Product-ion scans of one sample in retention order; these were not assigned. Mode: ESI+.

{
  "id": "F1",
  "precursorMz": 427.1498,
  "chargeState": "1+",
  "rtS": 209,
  "peaks": [[59.0495,0.167],[87.0465,0.086],[103.0382,0.318],[113.1086,0.133],[293.8345,0.321],[299.8151,0.052],[304.0048,0.074],[326.8542,0.117],[330.2060,0.079],[331.2148,0.230],[350.2254,0.118],[357.9040,0.030],[365.8367,0.104],[379.1501,0.161],[379.1754,0.042],[382.7787,0.221],[383.2215,0.051],[387.0242,0.026],[427.1508,1.000]]
}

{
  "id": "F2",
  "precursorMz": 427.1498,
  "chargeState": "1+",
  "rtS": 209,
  "peaks": [[51.9435,0.058],[84.0834,0.107],[89.9694,0.209],[173.1149,0.579],[184.1131,0.475],[184.1390,0.021],[216.8577,0.064],[220.8831,0.101],[222.1295,0.130],[258.1293,0.061],[285.1423,0.150],[299.1534,0.857],[300.1649,0.536],[301.1650,0.499],[315.1842,1.000]]
}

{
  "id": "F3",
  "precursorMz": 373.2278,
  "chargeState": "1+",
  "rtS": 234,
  "peaks": [[69.0324,0.618],[103.0383,0.767],[103.0709,0.050],[193.9268,0.131],[201.1248,0.283],[225.1232,0.409],[276.8054,0.399],[289.8565,0.173],[299.1586,0.435],[311.8398,0.114],[325.1842,0.188],[339.1954,0.457],[357.2020,0.328],[358.6994,0.027],[373.2269,1.000]]
}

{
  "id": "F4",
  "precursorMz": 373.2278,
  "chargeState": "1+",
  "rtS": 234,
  "peaks": [[158.0969,1.000],[172.0737,0.587],[173.0953,0.175],[188.8250,0.151],[212.8888,0.038],[224.1392,0.093],[249.8329,0.196],[256.8405,0.175],[292.8092,0.126],[296.8312,0.163],[300.1569,0.058],[302.1385,0.144],[314.1576,0.137],[331.2206,0.177],[344.1858,0.118],[373.2247,0.238]]
}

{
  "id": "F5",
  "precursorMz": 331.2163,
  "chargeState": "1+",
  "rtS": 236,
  "peaks": [[129.1037,0.160],[159.0783,0.172],[163.1384,0.048],[196.8635,0.217],[214.0588,0.163],[217.1243,0.045],[220.8645,0.132],[235.1326,0.146],[241.1933,0.037],[242.8533,0.136],[285.1843,0.049],[285.9536,0.028],[286.8481,0.224],[294.9016,0.136],[296.9021,0.213],[331.2209,1.000]]
}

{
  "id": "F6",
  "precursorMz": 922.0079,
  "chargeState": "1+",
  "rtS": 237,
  "peaks": [[187.9733,0.203],[229.9237,0.051],[258.9614,0.023],[319.9503,0.070],[322.0475,0.012],[339.9402,0.100],[433.9389,0.229],[434.9453,0.181],[576.0059,0.047],[641.9836,0.091],[657.9658,0.048],[658.1889,0.079],[675.9866,0.105],[677.9739,0.307],[789.9865,0.467],[922.0080,1.000]]
}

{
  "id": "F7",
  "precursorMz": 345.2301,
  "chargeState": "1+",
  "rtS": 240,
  "peaks": [[70.9808,0.198],[136.0598,0.458],[148.9099,0.194],[149.0949,0.203],[158.0952,0.174],[160.1178,0.181],[173.1149,0.313],[174.1261,0.434],[184.1122,0.401],[186.0979,0.520],[187.0752,0.818],[196.0820,0.519],[206.9032,0.135],[213.1482,0.209],[223.1248,0.164],[226.1210,0.664],[234.9321,0.302],[264.8686,0.229],[285.2016,0.055],[300.1630,0.195],[302.0926,0.058],[315.1875,0.526],[316.1860,0.790],[329.2068,0.387],[330.2064,1.000],[345.2262,0.394]]
}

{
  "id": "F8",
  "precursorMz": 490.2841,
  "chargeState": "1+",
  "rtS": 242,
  "peaks": [[133.0861,0.262],[147.0652,0.353],[177.1118,0.804],[335.9471,0.259],[336.8862,0.426],[371.2249,0.221],[401.7006,0.251],[406.7859,1.000],[406.8247,0.091],[406.8941,0.029],[414.2028,0.400],[439.2530,0.133],[445.0495,0.417],[446.7135,0.200],[472.3594,0.153]]
}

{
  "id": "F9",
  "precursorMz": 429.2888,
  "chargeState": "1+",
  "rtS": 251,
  "peaks": [[54.0350,0.024],[73.0297,0.021],[89.0604,0.208],[91.0534,0.078],[134.0965,0.040],[139.1114,0.073],[158.0969,0.044],[174.1261,0.099],[185.1202,0.110],[233.0763,0.069],[282.1283,0.031],[313.1769,0.016],[315.1877,0.044],[328.1884,0.025],[331.2172,0.014],[341.1953,0.019],[343.2088,0.029],[355.2164,0.111],[356.2274,0.032],[357.2299,0.020],[367.7154,0.030],[371.2473,1.000],[371.4545,0.022],[371.7358,0.025],[372.2507,0.238],[374.2277,0.096],[415.2716,0.017]]
}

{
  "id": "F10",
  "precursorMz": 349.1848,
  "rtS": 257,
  "peaks": [[95.0833,0.235],[126.9698,0.185],[145.1012,0.118],[164.0505,0.084],[169.1032,0.331],[213.8795,0.049],[218.8533,0.229],[239.1791,0.135],[243.0307,0.031],[275.1628,0.266],[280.0259,0.152],[305.1751,0.088],[333.2078,0.335],[333.8051,0.102],[334.8124,0.077],[349.1812,1.000]]
}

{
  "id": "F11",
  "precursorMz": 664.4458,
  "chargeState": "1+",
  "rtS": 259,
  "peaks": [[59.0501,0.814],[89.0596,1.000],[90.0665,0.170],[103.0401,0.128],[195.0626,0.648],[405.7382,0.136],[411.1600,0.090],[464.2521,0.504],[513.3019,0.141],[566.1795,0.313]]
}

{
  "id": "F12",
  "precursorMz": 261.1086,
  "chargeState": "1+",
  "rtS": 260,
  "peaks": [[160.9188,0.136],[172.1132,0.082],[172.8668,0.755],[185.1163,0.190],[186.8925,0.310],[190.8783,0.212],[191.0592,0.180],[205.0747,0.057],[214.2158,0.471],[218.8476,0.241],[218.8695,0.235],[229.1295,0.116],[257.1606,1.000],[261.1075,0.319]]
}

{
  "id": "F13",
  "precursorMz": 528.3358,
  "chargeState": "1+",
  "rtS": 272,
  "peaks": [[56.9634,0.149],[58.0414,0.398],[89.0619,0.220],[158.0973,0.168],[191.9944,0.107],[195.1000,0.238],[198.1242,0.142],[224.1387,0.249],[239.0853,0.193],[312.8652,0.081],[331.2171,0.296],[372.2511,0.157],[394.7672,0.049],[457.2448,0.129],[498.2922,0.120],[499.2891,0.061],[511.8200,0.020],[513.3178,0.212],[528.3349,1.000]]
}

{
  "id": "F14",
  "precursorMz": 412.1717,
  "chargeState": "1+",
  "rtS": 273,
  "peaks": [[67.0548,0.069],[73.0265,0.386],[117.0679,1.000],[236.8591,0.293],[282.1245,0.674],[286.1747,0.435],[332.1441,0.512],[408.1678,0.684]]
}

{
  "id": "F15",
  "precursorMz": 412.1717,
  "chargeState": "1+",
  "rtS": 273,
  "peaks": [[79.0528,0.689],[150.0145,0.265],[156.8889,1.000],[177.9428,0.887],[190.8465,0.375],[211.8461,0.180],[244.8194,0.047],[291.1048,0.027],[301.1382,0.371]]
}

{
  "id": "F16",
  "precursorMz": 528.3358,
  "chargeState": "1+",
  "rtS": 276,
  "peaks": [[103.0752,0.325],[103.0962,0.037],[198.1244,0.137],[231.2536,0.244],[332.2177,0.051],[399.1917,0.027],[428.9431,0.044],[452.2083,0.071],[455.8711,0.157],[490.1060,0.212],[528.3337,1.000]]
}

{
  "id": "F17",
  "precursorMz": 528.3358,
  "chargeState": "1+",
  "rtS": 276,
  "peaks": [[70.0639,0.346],[73.0301,0.353],[73.0623,0.011],[73.0753,0.012],[89.0591,0.432],[198.1307,0.116],[199.1277,0.029],[225.0766,0.081],[239.1614,0.112],[245.0562,0.117],[316.1895,0.288],[341.2024,0.134],[344.8824,0.017],[351.1867,0.089],[372.2513,0.102],[411.1571,0.131],[429.1264,0.135],[467.7022,0.068],[483.2738,0.019],[494.2136,0.267],[512.5342,0.024],[528.3347,1.000]]
}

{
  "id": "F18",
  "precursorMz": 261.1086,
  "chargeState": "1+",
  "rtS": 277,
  "peaks": [[74.0587,0.451],[110.9731,0.213],[114.9633,0.671],[119.0872,0.973],[142.0764,1.000],[156.0837,0.193],[158.0986,0.103],[161.0703,0.197],[176.8832,0.421],[220.1100,0.809],[220.2378,0.115]]
}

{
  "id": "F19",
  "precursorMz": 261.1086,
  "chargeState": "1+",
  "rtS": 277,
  "peaks": [[67.0295,0.776],[116.0555,0.938],[117.9283,0.522],[128.0607,0.252],[133.0752,0.624],[156.0843,1.000],[174.8747,0.417],[202.0746,0.736]]
}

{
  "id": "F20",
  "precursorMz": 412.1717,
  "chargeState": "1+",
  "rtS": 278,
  "peaks": [[89.0589,1.000],[133.0857,0.694],[175.0728,0.849],[231.1320,0.053],[239.0661,0.241],[243.0787,0.323],[272.0638,0.364],[280.1509,0.126],[282.9104,0.397],[287.1670,0.263],[326.8737,0.043],[335.0994,0.706],[347.1133,0.394],[348.8118,0.077],[349.8329,0.197],[398.2128,0.208],[412.1706,0.622]]
}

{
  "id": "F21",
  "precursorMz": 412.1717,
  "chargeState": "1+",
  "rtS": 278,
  "peaks": [[119.0856,0.448],[153.0693,0.642],[199.1355,1.000],[204.8044,0.039],[246.1569,0.435],[293.1747,0.155],[338.2228,0.170]]
}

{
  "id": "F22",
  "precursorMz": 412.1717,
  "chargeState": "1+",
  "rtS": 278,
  "peaks": [[55.0543,0.361],[67.0558,1.000],[67.1003,0.030],[112.8987,0.162],[116.0634,0.343],[117.0347,0.143],[119.0849,0.368],[323.1526,0.532],[385.6929,0.065]]
}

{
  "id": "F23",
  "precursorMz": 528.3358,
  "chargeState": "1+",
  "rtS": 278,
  "peaks": [[59.0485,0.185],[70.0646,0.108],[157.0599,0.208],[163.1087,0.222],[185.1303,0.104],[198.1262,0.116],[204.8321,0.072],[371.2466,0.104],[411.1557,0.026],[468.9891,0.116],[512.2965,0.206],[512.3497,0.009],[513.3038,0.124],[528.3342,1.000]]
}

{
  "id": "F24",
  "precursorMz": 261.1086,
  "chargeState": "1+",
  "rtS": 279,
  "peaks": [[136.0741,0.513],[143.0746,0.266],[164.1136,1.000],[170.8717,0.281],[174.1291,0.433],[188.8750,0.459],[190.8654,0.768],[220.9706,0.044],[227.8799,0.648],[234.8658,0.271],[244.8409,0.238]]
}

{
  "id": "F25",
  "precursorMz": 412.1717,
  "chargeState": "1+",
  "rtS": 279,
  "peaks": [[61.0281,0.525],[84.0800,0.592],[89.0585,0.341],[119.0846,0.952],[191.1034,0.221],[237.1128,0.317],[257.8221,0.371],[268.9888,0.481],[281.0439,1.000],[281.9095,0.611],[288.0432,0.227],[290.0987,0.562],[313.1675,0.276],[350.1594,0.119],[353.2068,0.253],[367.8044,0.828],[373.1321,0.637],[397.1682,0.551]]
}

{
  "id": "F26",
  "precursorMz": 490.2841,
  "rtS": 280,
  "peaks": [[87.0461,0.403],[89.0611,0.816],[99.9846,0.537],[103.0397,0.265],[131.0665,0.252],[133.0845,0.856],[147.0676,0.385],[161.0157,0.191],[172.8947,0.271],[177.1138,0.272],[249.1063,1.000],[279.1430,0.716],[285.0035,0.648],[339.7963,0.315],[403.8860,0.167],[424.0796,0.169],[426.9034,0.395],[429.2346,0.637],[431.7193,0.361],[446.1340,0.376],[473.2510,0.146],[475.2581,0.149],[490.2900,0.288]]
}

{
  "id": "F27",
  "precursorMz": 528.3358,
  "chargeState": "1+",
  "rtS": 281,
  "peaks": [[89.0593,0.165],[187.0976,0.119],[260.1153,0.039],[371.2505,0.114],[385.1750,0.091],[393.1201,0.053],[427.2693,0.090],[451.1481,0.064],[451.2127,0.129],[484.0247,0.055],[487.1402,0.066],[491.1288,0.028],[512.1658,0.152],[524.7702,0.115],[528.3350,1.000]]
}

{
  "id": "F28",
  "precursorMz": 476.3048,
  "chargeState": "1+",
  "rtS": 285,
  "peaks": [[60.0806,0.575],[87.0434,0.465],[88.0211,1.000],[89.0618,0.459],[133.0883,0.395],[199.1351,0.106],[227.1082,0.255],[248.0183,0.378],[301.0720,0.913],[324.8565,0.532],[362.8057,0.193],[365.1419,0.456],[476.3046,0.935]]
}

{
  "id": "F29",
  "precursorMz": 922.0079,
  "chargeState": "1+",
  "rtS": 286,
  "peaks": [[636.9651,0.008],[789.9628,0.033],[790.0127,0.113],[843.1180,0.020],[858.6012,0.035],[878.6310,0.048],[887.0848,0.074],[901.9078,0.043],[922.0085,1.000]]
}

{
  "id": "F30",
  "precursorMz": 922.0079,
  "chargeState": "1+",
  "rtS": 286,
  "peaks": [[175.9876,0.065],[520.8085,0.124],[543.9496,0.013],[678.9850,0.033],[756.2704,0.082],[769.9717,0.039],[789.9830,0.075],[790.9855,0.062],[922.0068,1.000]]
}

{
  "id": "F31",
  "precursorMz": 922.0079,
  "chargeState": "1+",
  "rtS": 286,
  "peaks": [[149.9490,0.129],[167.9405,0.079],[229.9192,0.157],[238.9538,0.029],[321.9224,0.062],[330.9584,0.052],[342.9134,0.096],[433.9369,0.047],[453.9467,0.261],[472.9619,0.023],[523.9501,0.189],[539.2273,0.036],[544.7285,0.081],[565.9589,0.104],[567.9659,0.035],[605.1080,0.111],[635.2049,0.249],[677.9711,0.249],[678.9726,0.208],[679.9600,0.050],[789.9883,0.502],[791.0081,0.138],[922.0015,1.000]]
}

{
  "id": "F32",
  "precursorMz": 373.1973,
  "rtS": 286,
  "peaks": [[89.0599,0.660],[109.0987,0.309],[133.1039,0.460],[136.0271,0.275],[161.1340,0.582],[225.1274,0.325],[248.7684,0.102],[252.1074,0.139],[257.1583,0.344],[267.1729,0.149],[284.8131,0.211],[309.8336,0.617],[313.8439,0.641],[327.9798,0.141],[355.1007,0.181],[355.1620,0.297],[356.7888,0.125],[373.2007,1.000]]
}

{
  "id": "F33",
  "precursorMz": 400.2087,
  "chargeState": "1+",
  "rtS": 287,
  "peaks": [[73.0293,0.041],[89.0600,0.369],[103.0399,0.400],[133.0857,0.166],[133.9181,0.027],[163.0400,0.110],[170.0688,0.064],[234.1154,0.018],[269.1148,0.052],[312.7795,0.059],[325.2105,0.086],[343.1876,0.060],[361.1591,0.090],[361.2179,0.007],[365.1341,0.095],[385.0241,0.044],[385.1805,0.166],[400.2102,1.000]]
}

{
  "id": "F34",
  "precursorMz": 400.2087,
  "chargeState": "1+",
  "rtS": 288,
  "peaks": [[81.0682,1.000],[108.0443,0.041],[135.8676,0.573],[149.0968,0.771],[154.8750,0.217],[175.0736,0.581],[198.8658,0.739],[210.9284,0.482],[249.1215,0.454],[257.0525,0.368],[280.8305,0.162],[342.1129,0.554]]
}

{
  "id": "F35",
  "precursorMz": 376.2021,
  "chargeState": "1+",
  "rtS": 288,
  "peaks": [[85.0265,0.409],[97.0648,0.255],[97.0993,0.023],[102.0516,1.000],[151.1137,0.435],[157.9914,0.340],[158.0072,0.059],[175.1082,0.360],[213.1237,0.449],[224.1530,0.336],[248.1241,0.528],[263.1228,0.366],[284.9897,0.497],[306.1370,0.206],[331.8745,0.140],[340.8275,0.195],[346.8672,0.655],[361.3501,0.068],[376.1980,0.708]]
}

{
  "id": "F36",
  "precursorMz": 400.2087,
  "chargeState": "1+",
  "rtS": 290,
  "peaks": [[89.0594,0.145],[111.0425,0.122],[115.9579,0.255],[180.8680,0.320],[191.0394,0.040],[218.9087,0.109],[264.1082,0.151],[286.8468,0.091],[355.9213,0.105],[357.1218,0.008],[371.1964,0.029],[373.2012,0.060],[383.1862,0.190],[383.2085,0.174],[383.2535,0.008],[385.0718,0.174],[385.1266,0.035],[400.2078,1.000]]
}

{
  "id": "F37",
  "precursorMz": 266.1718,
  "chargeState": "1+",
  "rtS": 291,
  "peaks": [[59.0496,0.186],[133.0999,0.683],[140.9123,0.282],[163.0414,0.186],[172.9403,0.371],[176.8875,0.219],[194.8737,0.040],[200.2301,0.189],[209.8736,0.379],[220.8835,1.000],[250.1744,0.308],[266.1691,0.319]]
}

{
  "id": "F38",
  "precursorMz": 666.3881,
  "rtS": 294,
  "peaks": [[90.0618,0.442],[103.0401,0.340],[131.0696,0.264],[133.0844,0.209],[134.0889,0.660],[177.1144,0.269],[207.1230,0.043],[279.1413,1.000],[279.1761,0.061],[448.1234,0.214],[465.1282,0.161],[531.1085,0.548],[578.2721,0.101],[611.7343,0.215],[626.9371,0.195],[639.6873,0.080],[649.3616,0.051],[650.3909,0.037],[650.6613,0.161],[666.3863,0.169]]
}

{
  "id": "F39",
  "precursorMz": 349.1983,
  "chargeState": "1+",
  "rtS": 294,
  "peaks": [[59.0494,1.000],[161.0958,0.682],[174.9377,0.118],[179.1057,0.386],[191.1039,0.456],[205.1180,0.866],[220.0673,0.699],[221.9165,0.367],[225.1644,0.751],[229.8444,0.308],[239.1394,0.565],[241.1924,0.343],[242.1970,0.302],[245.1538,0.926],[258.1523,0.491],[258.8787,0.348],[279.8675,0.293],[285.1857,0.668],[287.2002,0.841],[291.1588,0.641],[293.1757,0.205],[295.1712,0.380],[316.1933,0.199],[331.1910,0.283],[333.2065,0.804],[335.1861,0.176]]
}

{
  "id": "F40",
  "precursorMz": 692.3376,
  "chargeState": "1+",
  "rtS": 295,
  "peaks": [[133.0877,0.251],[146.0953,0.184],[363.2502,0.052],[444.8179,0.035],[489.9984,0.088],[539.1830,0.078],[613.3402,0.097],[636.3192,0.047],[657.3166,0.114],[659.3775,0.042],[692.3409,1.000]]
}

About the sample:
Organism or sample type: Tolypocladium inflatum
MS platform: 6545 Q-TOF LC/MS
Preparation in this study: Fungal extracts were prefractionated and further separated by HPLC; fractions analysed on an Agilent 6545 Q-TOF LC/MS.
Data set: Dataset Creation from GNPS Molcular Networking
